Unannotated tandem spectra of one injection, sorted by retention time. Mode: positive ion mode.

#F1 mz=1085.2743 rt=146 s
| M/Z | int |
| ---: | ---: |
| 163.0381 | 229 |
| 164.0409 | 27 |
| 374.0762 | 66 |
| 377.0846 | 1000 |
| 378.0864 | 172 |
| 379.0876 | 26 |
| 551.1210 | 42 |
| 551.6271 | 28 |
| 747.1435 | 84 |
| 748.1520 | 33 |

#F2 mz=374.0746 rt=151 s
| M/Z | int |
| ---: | ---: |
| 135.0439 | 168 |
| 137.0590 | 59 |
| 145.0265 | 129 |
| 163.0379 | 1000 |
| 164.0423 | 72 |
| 185.0150 | 40 |
| 189.0090 | 40 |
| 231.0218 | 44 |
| 253.0397 | 44 |
| 273.0283 | 132 |

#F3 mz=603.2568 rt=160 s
| M/Z | int |
| ---: | ---: |
| 130.0662 | 67 |
| 158.0949 | 438 |
| 159.0995 | 64 |
| 163.0408 | 55 |
| 188.0693 | 115 |
| 214.0857 | 270 |
| 215.0908 | 102 |
| 231.1118 | 1000 |
| 232.1155 | 148 |
| 395.1304 | 89 |

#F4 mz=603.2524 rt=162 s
| M/Z | int |
| ---: | ---: |
| 130.0656 | 34 |
| 158.0963 | 497 |
| 159.0956 | 76 |
| 163.0385 | 62 |
| 188.0705 | 172 |
| 214.0856 | 380 |
| 215.0929 | 35 |
| 231.1119 | 1000 |
| 232.1152 | 161 |
| 377.0862 | 61 |

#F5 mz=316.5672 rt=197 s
| M/Z | int |
| ---: | ---: |
| 117.0325 | 138 |
| 135.0432 | 304 |
| 142.9990 | 123 |
| 145.0266 | 159 |
| 149.0596 | 223 |
| 163.0389 | 1000 |
| 164.0402 | 128 |
| 237.0059 | 264 |
| 255.0160 | 281 |
| 273.0271 | 532 |

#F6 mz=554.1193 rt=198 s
| M/Z | int |
| ---: | ---: |
| 135.0434 | 58 |
| 145.0278 | 59 |
| 163.0387 | 1000 |
| 164.0415 | 104 |
| 349.0887 | 50 |
| 359.0726 | 26 |
| 377.0844 | 168 |
| 395.0943 | 93 |
| 411.0604 | 23 |
| 539.1114 | 30 |

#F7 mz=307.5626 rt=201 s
| M/Z | int |
| ---: | ---: |
| 117.0313 | 86 |
| 135.0439 | 196 |
| 145.0281 | 199 |
| 163.0385 | 990 |
| 164.0427 | 82 |
| 169.0123 | 1000 |
| 207.0652 | 89 |
| 251.0897 | 331 |
| 255.0172 | 78 |
| 305.0648 | 183 |

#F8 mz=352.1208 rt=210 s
| M/Z | int |
| ---: | ---: |
| 112.0168 | 71 |
| 120.0804 | 63 |
| 129.1010 | 87 |
| 135.0438 | 200 |
| 145.0296 | 139 |
| 163.0380 | 1000 |
| 164.0430 | 73 |
| 185.1053 | 126 |
| 237.0111 | 63 |
| 254.1610 | 64 |

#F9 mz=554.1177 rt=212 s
| M/Z | int |
| ---: | ---: |
| 135.0432 | 62 |
| 145.0276 | 60 |
| 163.0385 | 1000 |
| 164.0407 | 72 |
| 273.0287 | 35 |
| 359.0720 | 101 |
| 393.0515 | 37 |
| 395.0939 | 49 |
| 411.0594 | 55 |
| 539.1145 | 35 |

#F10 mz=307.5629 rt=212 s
| M/Z | int |
| ---: | ---: |
| 117.0323 | 104 |
| 135.0438 | 317 |
| 145.0286 | 269 |
| 163.0381 | 1000 |
| 164.0428 | 84 |
| 185.0130 | 76 |
| 229.0384 | 75 |
| 237.0025 | 93 |
| 255.0183 | 199 |
| 273.0273 | 245 |

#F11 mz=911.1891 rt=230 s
| M/Z | int |
| ---: | ---: |
| 287.0543 | 1000 |
| 288.0577 | 176 |
| 289.0602 | 24 |
| 449.1078 | 292 |
| 450.1109 | 75 |
| 463.0872 | 260 |
| 464.0902 | 64 |

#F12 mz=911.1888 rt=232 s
| M/Z | int |
| ---: | ---: |
| 163.0380 | 535 |
| 164.0410 | 40 |
| 287.0544 | 1000 |
| 288.0584 | 148 |
| 337.0948 | 23 |
| 449.1082 | 220 |
| 450.1092 | 66 |
| 463.0883 | 250 |
| 464.0930 | 38 |
| 499.1258 | 43 |

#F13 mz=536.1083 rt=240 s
| M/Z | int |
| ---: | ---: |
| 135.0421 | 133 |
| 145.0282 | 113 |
| 163.0378 | 1000 |
| 164.0419 | 106 |
| 255.0163 | 75 |
| 273.0253 | 65 |
| 359.0742 | 113 |
| 377.0861 | 182 |
| 393.0523 | 87 |
| 411.0586 | 105 |

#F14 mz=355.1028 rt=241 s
| M/Z | int |
| ---: | ---: |
| 86.0963 | 181 |
| 117.0350 | 34 |
| 132.1009 | 28 |
| 135.0437 | 160 |
| 145.0296 | 109 |
| 163.0387 | 1000 |
| 164.0362 | 72 |
| 199.1799 | 107 |
| 245.1839 | 35 |

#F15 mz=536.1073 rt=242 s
| M/Z | int |
| ---: | ---: |
| 135.0442 | 130 |
| 145.0269 | 69 |
| 163.0381 | 1000 |
| 164.0416 | 109 |
| 255.0170 | 63 |
| 273.0271 | 66 |
| 359.0732 | 163 |
| 377.0830 | 177 |
| 393.0499 | 75 |
| 411.0581 | 80 |

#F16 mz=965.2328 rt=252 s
| M/Z | int |
| ---: | ---: |
| 163.0384 | 67 |
| 271.0589 | 138 |
| 287.0540 | 202 |
| 301.0698 | 47 |
| 445.2038 | 51 |
| 447.0939 | 120 |
| 449.1078 | 1000 |
| 450.1119 | 240 |
| 451.1159 | 46 |
| 463.0860 | 65 |

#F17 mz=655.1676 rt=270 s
| M/Z | int |
| ---: | ---: |
| 120.0790 | 131 |
| 129.1013 | 135 |
| 163.0387 | 447 |
| 177.0540 | 145 |
| 195.0648 | 138 |
| 207.0635 | 117 |
| 302.0413 | 128 |
| 317.0646 | 1000 |
| 318.0691 | 239 |
| 325.1060 | 104 |

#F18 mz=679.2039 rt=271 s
| M/Z | int |
| ---: | ---: |
| 129.1034 | 61 |
| 163.0388 | 1000 |
| 164.0423 | 133 |
| 269.0794 | 90 |
| 297.1098 | 92 |
| 307.0951 | 82 |
| 322.0433 | 62 |
| 325.1074 | 367 |
| 326.1088 | 83 |
| 337.0929 | 65 |

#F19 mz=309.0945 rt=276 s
| M/Z | int |
| ---: | ---: |
| 91.0516 | 56 |
| 119.0490 | 240 |
| 145.0271 | 85 |
| 147.0432 | 1000 |
| 148.0444 | 81 |
| 163.0388 | 95 |
| 170.0583 | 64 |
| 227.1276 | 377 |
| 263.0776 | 255 |
| 287.0543 | 84 |

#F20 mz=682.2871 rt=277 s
| M/Z | int |
| ---: | ---: |
| 147.0437 | 98 |
| 163.0386 | 205 |
| 175.0387 | 54 |
| 179.0691 | 111 |
| 207.0639 | 276 |
| 221.0798 | 1000 |
| 222.0834 | 173 |
| 623.2137 | 130 |
| 624.2153 | 60 |
| 682.2874 | 133 |

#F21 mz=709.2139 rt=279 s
| M/Z | int |
| ---: | ---: |
| 129.1022 | 51 |
| 163.0382 | 189 |
| 175.0372 | 454 |
| 176.0409 | 56 |
| 179.0703 | 76 |
| 207.0639 | 271 |
| 251.0904 | 1000 |
| 252.0948 | 128 |
| 403.1408 | 72 |
| 653.2273 | 57 |

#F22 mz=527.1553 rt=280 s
| M/Z | int |
| ---: | ---: |
| 117.0330 | 33 |
| 120.0795 | 159 |
| 129.1005 | 51 |
| 135.0428 | 102 |
| 136.0768 | 49 |
| 145.0288 | 40 |
| 159.0893 | 33 |
| 163.0378 | 1000 |
| 164.0423 | 114 |
| 233.1633 | 41 |

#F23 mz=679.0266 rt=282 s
| M/Z | int |
| ---: | ---: |
| 86.0972 | 98 |
| 110.0705 | 152 |
| 129.1012 | 213 |
| 163.0379 | 1000 |
| 175.0382 | 204 |
| 177.0541 | 105 |
| 256.1662 | 123 |
| 284.1577 | 114 |
| 325.1083 | 96 |
| 679.0223 | 217 |

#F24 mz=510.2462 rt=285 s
| M/Z | int |
| ---: | ---: |
| 137.0586 | 672 |
| 138.0622 | 79 |
| 231.1736 | 202 |
| 249.1841 | 209 |
| 277.1787 | 1000 |
| 278.1834 | 203 |
| 295.1912 | 91 |
| 351.2157 | 355 |
| 352.2165 | 77 |
| 369.2258 | 157 |

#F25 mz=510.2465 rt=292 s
| M/Z | int |
| ---: | ---: |
| 137.0602 | 518 |
| 163.0381 | 122 |
| 231.1754 | 145 |
| 249.1831 | 219 |
| 277.1793 | 1000 |
| 278.1830 | 208 |
| 320.2206 | 168 |
| 351.2151 | 589 |
| 352.2207 | 126 |
| 431.1819 | 196 |

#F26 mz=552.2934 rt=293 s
| M/Z | int |
| ---: | ---: |
| 86.0981 | 43 |
| 104.1069 | 271 |
| 137.0583 | 40 |
| 163.0390 | 51 |
| 184.0726 | 1000 |
| 185.0756 | 45 |
| 258.1089 | 63 |
| 285.0727 | 55 |
| 534.2843 | 115 |
| 552.2913 | 340 |

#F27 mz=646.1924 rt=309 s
| M/Z | int |
| ---: | ---: |
| 128.0690 | 133 |
| 130.0639 | 1000 |
| 131.0681 | 114 |
| 163.0375 | 526 |
| 175.0365 | 105 |
| 281.2257 | 109 |
| 292.0952 | 456 |
| 299.2398 | 84 |
| 332.1315 | 139 |
| 350.1422 | 84 |

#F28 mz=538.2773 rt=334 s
| M/Z | int |
| ---: | ---: |
| 137.0590 | 317 |
| 163.0389 | 252 |
| 184.0712 | 180 |
| 249.1865 | 139 |
| 272.1259 | 156 |
| 277.1785 | 1000 |
| 278.1812 | 189 |
| 351.2177 | 548 |
| 352.2198 | 126 |
| 431.1819 | 147 |

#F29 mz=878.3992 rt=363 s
| M/Z | int |
| ---: | ---: |
| 308.1252 | 1000 |
| 309.1283 | 182 |
| 310.1307 | 21 |
| 326.1354 | 175 |
| 327.1388 | 31 |
| 593.2622 | 32 |

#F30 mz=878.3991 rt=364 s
| M/Z | int |
| ---: | ---: |
| 308.1251 | 1000 |
| 309.1276 | 192 |
| 310.1338 | 31 |
| 326.1357 | 192 |
| 327.1413 | 36 |

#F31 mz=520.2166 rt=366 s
| M/Z | int |
| ---: | ---: |
| 163.0381 | 844 |
| 164.0403 | 203 |
| 191.0382 | 303 |
| 263.0587 | 898 |
| 344.0880 | 310 |
| 358.1638 | 841 |
| 358.6656 | 374 |
| 439.1914 | 514 |
| 439.6911 | 242 |
| 520.2175 | 1000 |

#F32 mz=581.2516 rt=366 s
| M/Z | int |
| ---: | ---: |
| 212.0425 | 151 |
| 227.0699 | 141 |
| 253.1927 | 161 |
| 284.0652 | 404 |
| 286.1423 | 221 |
| 298.1418 | 267 |
| 344.0853 | 124 |
| 365.0927 | 187 |
| 374.0962 | 521 |
| 581.2537 | 1000 |

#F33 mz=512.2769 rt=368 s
| M/Z | int |
| ---: | ---: |
| 86.0965 | 45 |
| 104.1068 | 225 |
| 124.9988 | 83 |
| 184.0724 | 1000 |
| 185.0754 | 67 |
| 258.1089 | 28 |
| 494.2659 | 34 |
| 512.2763 | 157 |

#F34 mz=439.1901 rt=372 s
| M/Z | int |
| ---: | ---: |
| 156.0333 | 485 |
| 191.0381 | 938 |
| 228.0561 | 389 |
| 263.0588 | 683 |
| 277.1368 | 666 |
| 293.0555 | 358 |
| 311.0624 | 445 |
| 358.1646 | 1000 |
| 358.6652 | 388 |
| 439.1898 | 896 |

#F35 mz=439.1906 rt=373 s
| M/Z | int |
| ---: | ---: |
| 156.0342 | 281 |
| 191.0382 | 521 |
| 219.0516 | 183 |
| 228.0547 | 232 |
| 263.0597 | 473 |
| 277.1382 | 299 |
| 279.0387 | 248 |
| 358.1630 | 761 |
| 358.6648 | 234 |
| 439.1907 | 1000 |

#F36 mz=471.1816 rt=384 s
| M/Z | int |
| ---: | ---: |
| 86.0973 | 39 |
| 104.1066 | 204 |
| 124.9994 | 77 |
| 184.0721 | 1000 |
| 185.0759 | 71 |
| 285.2408 | 65 |
| 335.2582 | 276 |
| 450.2994 | 50 |
| 468.3081 | 141 |
| 469.3107 | 83 |

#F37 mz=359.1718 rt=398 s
| M/Z | int |
| ---: | ---: |
| 131.0008 | 267 |
| 147.0308 | 204 |
| 149.0118 | 403 |
| 156.0353 | 1000 |
| 167.0221 | 238 |
| 228.0549 | 173 |
| 278.1442 | 211 |
| 311.0632 | 220 |
| 337.2025 | 232 |
| 359.1700 | 224 |

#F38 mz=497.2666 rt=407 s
| M/Z | int |
| ---: | ---: |
| 184.0720 | 94 |
| 195.0007 | 77 |
| 337.2043 | 90 |
| 337.2725 | 265 |
| 439.2208 | 83 |
| 455.1886 | 98 |
| 457.2321 | 656 |
| 458.2360 | 110 |
| 473.1979 | 1000 |
| 474.2001 | 242 |

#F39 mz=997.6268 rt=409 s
| M/Z | int |
| ---: | ---: |
| 104.1064 | 52 |
| 184.0726 | 138 |
| 502.3320 | 34 |
| 520.3399 | 1000 |
| 521.3440 | 298 |
| 522.3463 | 55 |

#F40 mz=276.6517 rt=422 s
| M/Z | int |
| ---: | ---: |
| 104.1074 | 510 |
| 124.9985 | 179 |
| 131.0020 | 183 |
| 136.9280 | 158 |
| 149.0125 | 223 |
| 154.9420 | 187 |
| 172.9554 | 167 |
| 184.0732 | 1000 |
| 198.9669 | 302 |
| 216.9796 | 266 |

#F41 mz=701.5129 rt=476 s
| M/Z | int |
| ---: | ---: |
| 109.1010 | 49 |
| 183.0426 | 111 |
| 184.0720 | 701 |
| 239.2394 | 75 |
| 263.2386 | 49 |
| 313.2732 | 81 |
| 337.2794 | 93 |
| 575.5031 | 1000 |
| 576.5048 | 448 |
| 577.5075 | 77 |

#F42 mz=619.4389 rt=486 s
| M/Z | int |
| ---: | ---: |
| 351.9586 | 23 |
| 393.9689 | 48 |
| 413.9737 | 33 |
| 415.9721 | 31 |
| 455.9844 | 64 |
| 475.9926 | 59 |
| 477.9900 | 118 |
| 540.0066 | 253 |
| 558.0183 | 97 |
| 619.4401 | 1000 |

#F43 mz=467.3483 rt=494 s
| M/Z | int |
| ---: | ---: |
| 466.5344 | 217 |
| 467.3494 | 1000 |
| 467.5374 | 73 |

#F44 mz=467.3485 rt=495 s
| M/Z | int |
| ---: | ---: |
| 466.5330 | 609 |
| 467.3496 | 1000 |
| 467.5345 | 243 |

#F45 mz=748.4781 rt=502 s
| M/Z | int |
| ---: | ---: |
| 148.9960 | 330 |
| 277.1797 | 1000 |
| 313.2745 | 259 |
| 351.2187 | 268 |
| 575.5042 | 653 |
| 576.5069 | 317 |
| 589.4469 | 992 |
| 590.4504 | 420 |
| 607.4543 | 303 |
| 745.4714 | 280 |

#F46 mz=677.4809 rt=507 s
| M/Z | int |
| ---: | ---: |
| 184.0725 | 305 |
| 239.2379 | 33 |
| 311.2596 | 29 |
| 313.2704 | 31 |
| 549.4890 | 265 |
| 550.4990 | 118 |
| 551.4924 | 47 |
| 577.5107 | 51 |
| 677.4823 | 1000 |

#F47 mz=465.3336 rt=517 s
| M/Z | int |
| ---: | ---: |
| 287.0587 | 178 |
| 337.2099 | 195 |
| 465.3368 | 1000 |

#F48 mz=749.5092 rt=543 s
| M/Z | int |
| ---: | ---: |
| 148.9969 | 662 |
| 575.5045 | 1000 |
| 576.5064 | 450 |
| 601.5190 | 198 |
| 602.5245 | 145 |
| 623.5003 | 512 |
| 624.5084 | 203 |
| 746.4814 | 260 |
| 747.4883 | 135 |
| 749.5093 | 651 |

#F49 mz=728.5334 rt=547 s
| M/Z | int |
| ---: | ---: |
| 95.0856 | 50 |
| 183.0401 | 62 |
| 184.0721 | 106 |
| 263.2359 | 69 |
| 265.2532 | 72 |
| 337.2766 | 64 |
| 599.4985 | 69 |
| 601.5190 | 1000 |
| 602.5208 | 362 |
| 603.5267 | 149 |

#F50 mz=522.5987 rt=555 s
| M/Z | int |
| ---: | ---: |
| 104.1068 | 46 |
| 124.9995 | 54 |
| 184.0727 | 366 |
| 520.3396 | 61 |
| 520.5910 | 39 |
| 522.5973 | 1000 |

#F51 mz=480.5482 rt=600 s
| M/Z | int |
| ---: | ---: |
| 480.5494 | 1000 |

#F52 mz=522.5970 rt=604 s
| M/Z | int |
| ---: | ---: |
| 184.0735 | 118 |
| 270.3199 | 20 |
| 520.3404 | 36 |
| 520.5754 | 54 |
| 522.5965 | 1000 |

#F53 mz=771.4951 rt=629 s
| M/Z | int |
| ---: | ---: |
| 183.0388 | 57 |
| 184.0715 | 205 |
| 195.0039 | 148 |
| 325.2108 | 83 |
| 327.2296 | 58 |
| 491.2547 | 65 |
| 601.5211 | 404 |
| 602.5199 | 107 |
| 769.4650 | 55 |
| 771.4909 | 1000 |

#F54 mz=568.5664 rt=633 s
| M/Z | int |
| ---: | ---: |
| 270.2791 | 86 |
| 282.2799 | 1000 |
| 283.2813 | 157 |
| 300.2906 | 888 |
| 301.2932 | 140 |
| 310.3086 | 203 |
| 311.3147 | 63 |
| 312.3249 | 105 |
| 327.3423 | 76 |
| 568.5636 | 358 |

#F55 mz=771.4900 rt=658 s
| M/Z | int |
| ---: | ---: |
| 325.2125 | 69 |
| 327.2215 | 53 |
| 467.2560 | 81 |
| 469.2645 | 62 |
| 489.2363 | 57 |
| 491.2499 | 42 |
| 601.5185 | 139 |
| 602.5211 | 48 |
| 769.4933 | 35 |
| 771.4940 | 1000 |

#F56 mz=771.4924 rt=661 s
| M/Z | int |
| ---: | ---: |
| 170.9781 | 42 |
| 325.2112 | 58 |
| 327.2261 | 48 |
| 467.2572 | 51 |
| 469.2698 | 49 |
| 489.2439 | 46 |
| 491.2499 | 72 |
| 601.5181 | 117 |
| 769.4652 | 46 |
| 771.4922 | 1000 |

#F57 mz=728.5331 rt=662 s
| M/Z | int |
| ---: | ---: |
| 95.0859 | 55 |
| 148.9974 | 54 |
| 183.0406 | 68 |
| 263.2353 | 59 |
| 265.2531 | 75 |
| 337.2744 | 69 |
| 339.2870 | 67 |
| 601.5195 | 1000 |
| 602.5242 | 351 |
| 603.5269 | 109 |

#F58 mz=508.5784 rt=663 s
| M/Z | int |
| ---: | ---: |
| 506.5563 | 48 |
| 508.5814 | 1000 |

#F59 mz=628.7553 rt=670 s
| M/Z | int |
| ---: | ---: |
| 438.2874 | 63 |
| 505.3370 | 54 |
| 628.7607 | 1000 |

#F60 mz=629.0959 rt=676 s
| M/Z | int |
| ---: | ---: |
| 612.7345 | 64 |
| 629.0886 | 1000 |

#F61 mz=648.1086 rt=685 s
| M/Z | int |
| ---: | ---: |
| 133.9762 | 34 |
| 351.2286 | 33 |
| 380.2471 | 36 |
| 409.7658 | 30 |
| 632.0918 | 32 |
| 632.7571 | 39 |
| 646.5737 | 40 |
| 648.1055 | 1000 |

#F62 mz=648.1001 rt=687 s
| M/Z | int |
| ---: | ---: |
| 389.2534 | 32 |
| 423.2679 | 29 |
| 447.2968 | 44 |
| 496.3290 | 27 |
| 505.3382 | 29 |
| 621.4185 | 27 |
| 632.4306 | 28 |
| 646.5871 | 31 |
| 648.1042 | 1000 |

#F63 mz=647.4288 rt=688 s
| M/Z | int |
| ---: | ---: |
| 380.2478 | 57 |
| 409.2671 | 67 |
| 452.2915 | 67 |
| 632.4161 | 74 |
| 633.0917 | 88 |
| 647.4237 | 1000 |

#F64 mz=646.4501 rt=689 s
| M/Z | int |
| ---: | ---: |
| 371.2469 | 638 |
| 389.2478 | 646 |
| 417.2538 | 667 |
| 563.3736 | 624 |
| 632.0847 | 624 |
| 632.7567 | 1000 |

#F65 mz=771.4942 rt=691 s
| M/Z | int |
| ---: | ---: |
| 170.9784 | 56 |
| 325.2094 | 99 |
| 327.2262 | 35 |
| 467.2567 | 83 |
| 469.2693 | 63 |
| 489.2377 | 80 |
| 491.2513 | 70 |
| 492.2498 | 27 |
| 769.4775 | 81 |
| 771.4918 | 1000 |

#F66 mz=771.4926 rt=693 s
| M/Z | int |
| ---: | ---: |
| 170.9755 | 38 |
| 325.2107 | 74 |
| 327.2247 | 53 |
| 467.2567 | 47 |
| 469.2700 | 45 |
| 489.2386 | 68 |
| 491.2507 | 76 |
| 492.2571 | 27 |
| 769.4725 | 42 |
| 771.4936 | 1000 |

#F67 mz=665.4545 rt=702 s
| M/Z | int |
| ---: | ---: |
| 371.2332 | 610 |
| 423.2653 | 919 |
| 467.3147 | 669 |
| 475.2855 | 632 |
| 533.3322 | 765 |
| 621.4133 | 706 |
| 649.4257 | 632 |
| 651.4328 | 640 |
| 651.7678 | 1000 |
| 663.5754 | 772 |

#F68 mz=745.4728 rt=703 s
| M/Z | int |
| ---: | ---: |
| 148.9970 | 940 |
| 167.0079 | 123 |
| 301.2119 | 123 |
| 467.2490 | 180 |
| 489.2360 | 63 |
| 601.5190 | 599 |
| 602.5212 | 268 |
| 623.5025 | 672 |
| 624.5045 | 145 |
| 745.4769 | 1000 |

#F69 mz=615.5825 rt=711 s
| M/Z | int |
| ---: | ---: |
| 615.4450 | 23 |
| 615.5797 | 1000 |

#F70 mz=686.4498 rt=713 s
| M/Z | int |
| ---: | ---: |
| 341.1926 | 30 |
| 452.2872 | 53 |
| 475.2832 | 46 |
| 481.3085 | 54 |
| 533.3271 | 30 |
| 670.7846 | 60 |
| 671.1163 | 33 |
| 671.4519 | 46 |
| 683.4338 | 35 |
| 686.4521 | 1000 |

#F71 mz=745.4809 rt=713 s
| M/Z | int |
| ---: | ---: |
| 148.9962 | 727 |
| 167.0089 | 59 |
| 301.2104 | 79 |
| 467.2546 | 115 |
| 489.2374 | 73 |
| 601.5182 | 496 |
| 602.5279 | 133 |
| 623.5009 | 461 |
| 624.5064 | 125 |
| 745.4764 | 1000 |

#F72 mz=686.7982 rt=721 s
| M/Z | int |
| ---: | ---: |
| 447.2956 | 47 |
| 621.4226 | 46 |
| 686.8013 | 1000 |

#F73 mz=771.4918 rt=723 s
| M/Z | int |
| ---: | ---: |
| 170.9767 | 40 |
| 325.2104 | 94 |
| 327.2260 | 33 |
| 467.2537 | 54 |
| 469.2633 | 61 |
| 489.2370 | 62 |
| 491.2533 | 73 |
| 492.2569 | 18 |
| 769.4719 | 59 |
| 771.4927 | 1000 |

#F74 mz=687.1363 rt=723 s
| M/Z | int |
| ---: | ---: |
| 438.2902 | 52 |
| 685.4296 | 217 |
| 687.1350 | 1000 |

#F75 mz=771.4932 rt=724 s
| M/Z | int |
| ---: | ---: |
| 170.9782 | 46 |
| 325.2107 | 91 |
| 327.2275 | 54 |
| 467.2533 | 43 |
| 469.2704 | 63 |
| 489.2339 | 51 |
| 491.2532 | 60 |
| 492.2555 | 19 |
| 769.4747 | 52 |
| 771.4906 | 1000 |

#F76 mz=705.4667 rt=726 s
| M/Z | int |
| ---: | ---: |
| 423.2588 | 84 |
| 475.2914 | 147 |
| 539.3438 | 88 |
| 568.3657 | 125 |
| 690.4656 | 84 |
| 691.1216 | 92 |
| 705.4689 | 1000 |

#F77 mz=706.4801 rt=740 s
| M/Z | int |
| ---: | ---: |
| 705.4629 | 245 |
| 705.7949 | 179 |
| 706.1475 | 671 |
| 706.4860 | 1000 |
| 706.8165 | 765 |

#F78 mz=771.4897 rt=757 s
| M/Z | int |
| ---: | ---: |
| 170.9792 | 62 |
| 325.2129 | 96 |
| 327.2253 | 79 |
| 467.2564 | 83 |
| 468.2603 | 55 |
| 469.2711 | 69 |
| 489.2328 | 74 |
| 491.2553 | 52 |
| 769.4734 | 379 |
| 771.4915 | 1000 |

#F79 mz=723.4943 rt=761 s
| M/Z | int |
| ---: | ---: |
| 148.9971 | 1000 |
| 573.4935 | 143 |
| 574.4915 | 115 |
| 575.5050 | 455 |
| 576.5067 | 220 |
| 595.4708 | 238 |
| 597.4832 | 528 |
| 598.4879 | 234 |
| 721.4730 | 301 |
| 723.4969 | 965 |

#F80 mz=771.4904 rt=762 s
| M/Z | int |
| ---: | ---: |
| 325.2092 | 130 |
| 326.2109 | 40 |
| 327.2248 | 69 |
| 467.2510 | 102 |
| 468.2579 | 51 |
| 469.2686 | 88 |
| 489.2399 | 111 |
| 491.2519 | 103 |
| 769.4744 | 626 |
| 771.4924 | 1000 |

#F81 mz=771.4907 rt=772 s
| M/Z | int |
| ---: | ---: |
| 170.9817 | 92 |
| 325.2116 | 167 |
| 327.2275 | 79 |
| 467.2545 | 129 |
| 468.2608 | 64 |
| 469.2603 | 40 |
| 489.2339 | 148 |
| 491.2528 | 78 |
| 769.4772 | 924 |
| 771.4922 | 1000 |

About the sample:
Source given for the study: food metagenome
Instrument: maXis
Extract: ethanol-water
Material: food
Method: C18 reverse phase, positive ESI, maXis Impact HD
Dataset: GFOP - Food - Plate1-26;28
